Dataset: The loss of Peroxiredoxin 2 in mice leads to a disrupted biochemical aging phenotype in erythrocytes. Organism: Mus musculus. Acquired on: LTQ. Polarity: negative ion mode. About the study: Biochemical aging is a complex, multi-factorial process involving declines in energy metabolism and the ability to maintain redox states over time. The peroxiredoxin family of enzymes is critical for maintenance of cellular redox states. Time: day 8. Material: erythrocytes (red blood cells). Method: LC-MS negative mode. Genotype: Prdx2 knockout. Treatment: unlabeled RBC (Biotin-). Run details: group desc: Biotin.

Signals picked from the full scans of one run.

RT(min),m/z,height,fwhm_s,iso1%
5.11,375.3,2.0e3,6,-
5.11,494.9,1.9e3,6,-
5.11,380.9,1.8e3,5,-
5.11,855.5,1.6e3,2,-
5.11,422.1,1.1e3,4,-
5.11,439.1,1.0e3,5,-
5.11,484.0,1.0e3,5,-
5.11,677.6,9.4e2,5,-
5.12,335.1,1.3e4,2,33
5.12,728.1,3.3e3,3,46
5.12,100.3,3.1e3,11,-
5.12,118.2,2.8e3,23,-
5.12,262.2,2.1e3,2,-
5.12,847.9,1.9e3,4,-
5.12,218.3,1.8e3,10,-
5.12,461.7,1.6e3,3,-
5.12,718.0,1.4e3,2,-
5.12,542.1,1.4e3,4,-
5.12,870.4,1.2e3,3,-
5.12,733.6,1.2e3,2,-
5.12,833.3,3.7e3,8,-
5.12,500.1,1.6e3,3,-
5.12,471.1,1.4e3,4,-
5.12,854.4,1.3e3,7,-
5.12,494.3,1.3e3,4,-
5.12,507.1,1.2e3,3,-
5.12,528.2,1.0e3,5,-
5.12,872.4,9.8e2,2,-
5.13,150.2,9.4e3,8,-
5.13,379.2,5.7e3,1,-
5.13,419.1,2.8e3,3,-
5.13,382.3,1.8e3,5,-
5.13,786.3,1.1e3,3,-
5.14,301.1,7.5e3,3,-
5.14,712.3,6.8e3,2,26
5.14,308.5,3.0e3,11,-
5.14,394.8,2.6e3,3,-
5.14,517.2,1.8e3,3,-
5.14,489.1,1.5e3,3,-
5.14,778.4,1.0e3,11,-
5.14,548.0,9.6e2,4,-
5.14,391.7,9.3e2,3,-
5.14,370.5,9.6e3,3,-
5.14,390.1,8.5e3,3,-
5.14,389.3,7.2e3,2,-
5.14,328.4,3.6e3,11,-
5.14,363.7,2.7e3,3,-
5.14,847.3,2.1e3,10,-
5.14,565.5,1.9e3,1,-
5.14,481.4,1.6e3,4,-
5.14,698.4,1.3e3,4,-
5.14,690.3,1.1e3,3,-
5.14,678.4,1.1e3,5,-
5.15,365.3,3.4e3,5,-
5.15,502.1,1.3e3,3,-
5.15,508.8,1.1e3,5,-
5.15,579.6,1.1e3,5,-
5.15,515.3,1.0e3,5,-
5.16,393.7,2.3e3,6,-
5.16,543.3,1.9e3,3,-
5.16,845.5,1.2e3,3,-
5.17,122.3,9.6e3,4,-
5.17,362.1,3.7e3,3,-
5.17,432.3,2.8e3,3,-
5.17,658.1,2.1e3,5,-
5.17,509.3,2.1e3,3,-
5.17,444.3,1.6e3,3,-
5.17,750.5,1.4e3,7,-
5.17,532.4,1.2e3,3,-
5.17,291.2,1.2e4,3,-
5.17,265.3,6.5e3,2,-
5.17,748.4,2.1e3,3,-
5.17,464.2,1.9e3,3,-
5.17,583.9,1.8e3,3,-
5.17,350.5,1.7e3,5,-
5.17,734.4,1.6e3,9,-
5.17,545.4,1.3e3,3,-
5.18,263.2,7.4e3,4,-
5.18,756.3,6.3e3,3,-
5.18,430.1,4.5e3,2,-
5.18,288.2,4.3e3,2,-
5.18,324.5,3.6e3,8,-
5.18,422.8,2.1e3,6,-
5.18,436.6,1.7e3,6,-
5.18,419.4,1.7e3,6,-
5.18,861.2,1.3e3,7,-
5.18,563.2,1.3e3,6,-
5.18,478.4,1.2e3,5,-
5.19,487.4,3.4e3,2,-
5.19,392.1,3.0e3,5,-
5.19,486.3,2.6e3,3,-
5.19,495.4,1.8e3,1,-
5.19,782.4,1.5e3,3,-
5.19,622.3,1.2e3,6,-
5.19,484.9,1.1e3,4,-
5.20,305.3,1.1e4,3,-
5.20,242.4,7.0e3,4,-
5.20,513.2,3.1e3,3,-
5.20,584.3,2.9e3,2,-
5.20,698.5,1.6e3,3,-
5.20,405.3,3.6e3,5,-
5.20,462.3,2.7e3,5,-
5.20,366.3,1.9e3,2,-
5.20,302.4,1.6e3,8,-
5.20,601.1,1.4e3,3,-
5.20,682.9,1.0e3,3,-
5.20,637.6,1.0e3,3,-
5.21,221.3,8.1e3,2,-
5.21,901.9,6.7e3,2,-
5.21,144.3,6.1e3,5,-
5.21,374.4,3.0e3,7,-
5.21,640.3,2.9e3,4,-
5.21,462.8,2.4e3,4,-
5.21,522.4,1.5e3,2,-
5.21,438.6,1.0e3,6,-
5.22,770.2,6.6e3,2,-
5.22,344.4,4.6e3,3,-
5.22,448.1,4.4e3,2,-
5.22,386.2,3.9e3,3,-
5.22,220.3,3.3e3,2,-
5.22,762.5,3.1e3,3,-
5.22,820.2,2.8e3,6,-
5.22,678.1,2.8e3,3,-
5.22,202.3,2.5e3,9,-
5.22,140.3,2.2e3,5,-
5.22,772.4,2.2e3,3,-
5.22,246.2,2.0e3,5,-
5.22,670.1,1.3e3,3,-
5.22,714.4,1.1e3,3,-
5.22,343.2,8.9e3,3,-
5.22,160.2,3.4e3,11,-
5.22,824.3,3.2e3,3,-
5.22,216.2,1.9e3,3,-
5.22,508.1,1.9e3,4,-
5.22,835.5,1.7e3,3,-
5.22,869.3,1.7e3,3,-
5.22,740.4,1.4e3,3,-
5.22,689.8,9.5e2,3,-
5.23,478.1,9.0e3,3,-
5.23,363.3,5.6e3,7,-
5.23,385.3,5.4e3,3,-
5.23,176.2,3.6e3,4,-
5.23,154.2,3.5e3,9,-
5.23,394.2,3.1e3,5,-
5.23,490.4,3.1e3,4,-
5.23,496.4,2.6e3,4,-
5.23,884.2,1.6e3,5,-
5.23,716.4,1.5e3,6,-
5.23,655.4,1.1e3,4,-
5.24,235.2,1.3e4,2,-
5.24,644.1,9.8e3,1,-
5.24,315.4,9.8e3,3,-
5.24,314.4,7.4e3,5,-
5.24,511.3,6.1e3,3,-
5.24,268.6,5.3e3,4,-
5.24,510.2,4.0e3,2,-
5.24,613.1,3.3e3,2,-
5.24,650.3,2.9e3,3,-
5.24,534.6,2.1e3,3,-
5.24,516.5,1.7e3,4,-
5.24,784.4,1.7e3,3,-
5.24,611.3,1.3e3,5,-
5.25,289.2,1.2e4,3,25
5.25,411.4,1.0e4,6,-
5.25,268.4,7.7e3,3,-
5.25,448.9,5.2e3,4,-
5.25,322.3,4.9e3,3,-
5.25,236.2,4.5e3,4,-
5.25,485.0,4.2e3,3,-
5.25,461.1,3.6e3,2,-
5.25,231.1,3.6e3,13,-
5.25,570.3,3.4e3,4,-
5.25,209.1,3.3e3,20,-
5.25,763.6,2.9e3,6,-
5.25,684.0,2.7e3,3,-
5.25,304.4,2.2e3,2,-
5.25,454.3,1.3e4,2,-
5.25,487.4,1.2e4,2,-
5.25,760.5,9.5e3,3,-
5.25,472.5,9.4e3,2,-
5.25,479.2,7.8e3,3,-
5.25,262.3,6.3e3,3,-
5.25,442.7,5.9e3,3,-
5.25,470.6,5.2e3,3,-
5.25,337.3,5.0e3,3,-
5.25,770.8,4.7e3,1,-
5.25,481.4,3.2e3,5,-
5.25,434.1,3.2e3,2,-
5.25,635.3,2.6e3,4,-
5.25,349.1,2.6e3,4,-
5.25,638.5,2.0e3,4,-
5.25,620.1,1.6e3,3,-
5.25,697.1,1.6e3,4,-
5.25,336.4,1.6e3,2,-
5.26,417.2,1.3e4,5,-
5.26,453.3,1.2e4,3,-
5.26,327.3,8.7e3,5,-
5.26,464.4,8.2e3,4,-
5.26,358.1,8.1e3,2,-
5.26,373.2,5.6e3,6,-
